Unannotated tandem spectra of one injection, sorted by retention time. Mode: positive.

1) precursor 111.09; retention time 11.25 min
30-100% | 111.0919
0-10% | 102.9562; 106.0151

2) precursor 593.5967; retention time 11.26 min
30-100% | 310.3098
10-30% | 309.3258; 327.3363

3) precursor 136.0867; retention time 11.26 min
30-100% | 136.0868
10-30% | 109.0763
0-10% | 107.0605; 108.0884; 109.0113; 112.9313; 119.0602

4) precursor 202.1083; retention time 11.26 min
30-100% | 114.9566; 161.0818; 202.1086
10-30% | 120.0560; 128.9507; 132.9671; 134.0712; 162.0899; 178.9595; 179.0923
0-10% | 119.0609; 119.9569; 160.0859; 167.8420; 169.9772; 175.0975; 185.0828

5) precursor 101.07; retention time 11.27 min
30-100% | 101.0349; 101.0714
10-30% | 101.0792; 101.1077

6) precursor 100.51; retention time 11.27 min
30-100% | 100.0760
10-30% | 100.0509
0-10% | 100.0401; 100.1123

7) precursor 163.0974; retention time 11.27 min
30-100% | 124.0870; 148.0867
10-30% | 107.0607; 111.0795; 111.0918; 119.0857; 122.0716; 123.0668; 123.0917; 125.0946; 138.1024
0-10% | 107.0859; 109.0763; 110.0717; 112.0873; 116.9721; 121.0763; 122.0232; 123.1173; 124.0504; 136.0869; 137.0600; 137.0960; 147.0807

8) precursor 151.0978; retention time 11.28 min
30-100% | 110.0715; 111.0793; 151.0977
10-30% | 124.0869; 134.0713
0-10% | 105.0701; 107.0857; 109.0651; 109.0762; 123.0797

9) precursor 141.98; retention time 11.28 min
30-100% | 100.0509; 118.9675
10-30% | 100.0873; 100.9571; 113.9640
0-10% | 101.0714; 111.0919; 116.9725; 125.1074; 131.9742; 141.9832

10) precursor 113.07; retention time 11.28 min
30-100% | 113.0713
0-10% | 104.1389; 108.0115

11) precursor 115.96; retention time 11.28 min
30-100% | 116.1435
10-30% | 115.9642; 116.1072
0-10% | 116.0711

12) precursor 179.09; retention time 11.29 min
30-100% | 137.0821
10-30% | 179.0926
0-10% | 110.0715; 120.0557; 136.0871; 138.1022; 155.9745; 161.0821; 162.1021

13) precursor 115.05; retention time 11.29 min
30-100% | 115.0504; 115.0869; 115.0949
10-30% | 115.0759; 115.1232

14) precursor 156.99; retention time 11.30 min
30-100% | 115.9642
10-30% | 133.9747
0-10% | 111.0747

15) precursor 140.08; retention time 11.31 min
30-100% | 116.9720; 140.0817
10-30% | 122.0714
0-10% | 123.0554; 123.0918; 126.9676

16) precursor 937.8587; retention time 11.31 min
30-100% | 213.0059; 214.9852; 229.0010
10-30% | 197.0115; 198.9906; 232.9957; 247.0113; 335.2188; 655.4899
0-10% | 213.8718; 230.9804; 231.0167; 248.9918; 411.9205; 435.2788; 442.0844; 573.2655

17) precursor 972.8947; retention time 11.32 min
30-100% | 213.0060; 229.0011; 937.8599
10-30% | 197.0118; 198.9900; 214.9857; 232.9958; 247.0114; 435.2753
0-10% | 128.0621; 230.9803; 349.6677; 449.2913; 451.2736; 895.8619

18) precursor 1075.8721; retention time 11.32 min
30-100% | 214.9861; 229.0013; 247.0114; 601.4863
10-30% | 171.0140; 197.0106; 213.0062; 232.9962; 240.9827; 254.9624; 254.9982; 267.0897; 281.1042; 299.0783; 325.0764; 769.6787
0-10% | 153.0027; 198.9916; 239.1133; 274.9871; 283.0837; 297.1007; 327.0929; 339.0913; 391.3039; 433.2975; 435.2775; 451.2715

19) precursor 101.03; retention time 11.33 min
30-100% | 101.0349; 101.0714
10-30% | 101.0792; 101.1077

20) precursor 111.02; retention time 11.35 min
30-100% | 102.9565; 106.0150

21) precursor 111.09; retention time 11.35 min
30-100% | 111.0919
0-10% | 102.9566; 106.0149

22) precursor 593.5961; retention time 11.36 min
30-100% | 310.3099
10-30% | 309.3261; 327.3368

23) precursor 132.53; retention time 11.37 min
30-100% | 117.9597
10-30% | 113.9639; 115.9643; 116.9724; 118.9677
0-10% | 100.0141; 100.9571; 101.0121; 105.0703; 112.0359; 118.9601; 125.9724

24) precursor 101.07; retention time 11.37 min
30-100% | 101.0349; 101.0714
10-30% | 101.0793; 101.1076

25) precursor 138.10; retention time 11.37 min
30-100% | 121.0761; 138.1024
0-10% | 110.0715; 111.0919; 120.0559

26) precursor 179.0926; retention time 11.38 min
30-100% | 137.0821
10-30% | 179.0926
0-10% | 110.0716; 111.0920; 120.0555; 121.0762; 136.0873; 138.0658; 138.1022; 155.9742; 161.0824; 162.1022

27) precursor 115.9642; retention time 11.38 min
30-100% | 115.9644; 116.1436
10-30% | 116.1073
0-10% | 116.0173; 116.0709

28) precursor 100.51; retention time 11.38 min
30-100% | 100.0760
10-30% | 100.0510
0-10% | 100.0397; 100.1123; 100.9570

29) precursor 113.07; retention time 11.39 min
30-100% | 113.0713; 113.0904; 113.1074
10-30% | 113.0599; 113.0838

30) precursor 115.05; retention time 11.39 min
30-100% | 115.0502; 115.0948
10-30% | 115.0757; 115.0869; 115.1229

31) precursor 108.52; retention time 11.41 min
30-100% | 108.0561; 108.0810
0-10% | 108.7408

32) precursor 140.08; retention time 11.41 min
30-100% | 116.9721
10-30% | 122.0714; 140.0817
0-10% | 123.0919; 126.9673

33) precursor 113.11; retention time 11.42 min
30-100% | 113.1075
0-10% | 111.0917

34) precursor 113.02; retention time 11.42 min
30-100% | 102.9546

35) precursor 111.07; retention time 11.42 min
30-100% | 102.9566; 111.0677

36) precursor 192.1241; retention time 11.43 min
30-100% | 110.0716; 151.0978; 192.1240
10-30% | 109.0760; 111.0793; 112.0873; 124.0868; 134.0711; 150.1021; 152.1054; 175.0978
0-10% | 111.0913; 121.9659; 125.0361; 133.0757; 136.0870; 138.1028; 149.0822; 150.0909; 165.1130

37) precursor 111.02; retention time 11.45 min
30-100% | 102.9564; 106.0149

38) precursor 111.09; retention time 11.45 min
30-100% | 111.0919
0-10% | 102.9563; 106.0150

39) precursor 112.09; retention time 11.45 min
30-100% | 112.0872
0-10% | 100.9570; 104.9523

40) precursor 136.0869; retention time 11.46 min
30-100% | 109.0763; 136.0868
0-10% | 107.0606; 109.0112; 119.0605

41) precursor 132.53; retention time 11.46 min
30-100% | 117.9597
10-30% | 115.9643; 118.9677
0-10% | 100.0141; 100.9570; 101.0113; 105.0704; 112.0356; 113.9639; 116.9729; 125.9723

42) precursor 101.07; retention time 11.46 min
30-100% | 101.0349; 101.0713
10-30% | 101.0792; 101.1077
0-10% | 100.9572

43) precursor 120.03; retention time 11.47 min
30-100% | 105.0702
10-30% | 103.2522

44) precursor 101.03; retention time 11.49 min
30-100% | 101.0713
10-30% | 101.0349; 101.1078

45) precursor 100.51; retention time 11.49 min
30-100% | 100.0760
10-30% | 100.1124
0-10% | 100.0399; 100.0510

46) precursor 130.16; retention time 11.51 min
30-100% | 112.9670; 130.1590
0-10% | 113.9639

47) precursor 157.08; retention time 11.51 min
30-100% | 115.9643; 157.0833
10-30% | 115.0868; 133.9745
0-10% | 115.1234; 139.0683; 141.0479

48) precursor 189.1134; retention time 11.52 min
30-100% | 107.0606; 148.0867; 189.1133
0-10% | 172.0869

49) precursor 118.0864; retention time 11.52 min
30-100% | 118.0864
10-30% | 100.1124
0-10% | 100.0761; 101.0599

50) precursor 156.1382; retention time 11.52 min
30-100% | 156.1382
0-10% | 110.0717; 111.0917; 139.0865

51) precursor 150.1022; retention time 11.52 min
30-100% | 150.1023
10-30% | 109.0763; 110.0840; 133.0758
0-10% | 110.0604; 122.9641; 123.0917; 132.1639

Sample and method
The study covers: Homo sapiens, Felis catus
Instrument: qExactive
This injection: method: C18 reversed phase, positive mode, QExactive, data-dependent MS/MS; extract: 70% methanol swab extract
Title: Fermentation Festival Samples GNPS
Tags: Fermentation
MassIVE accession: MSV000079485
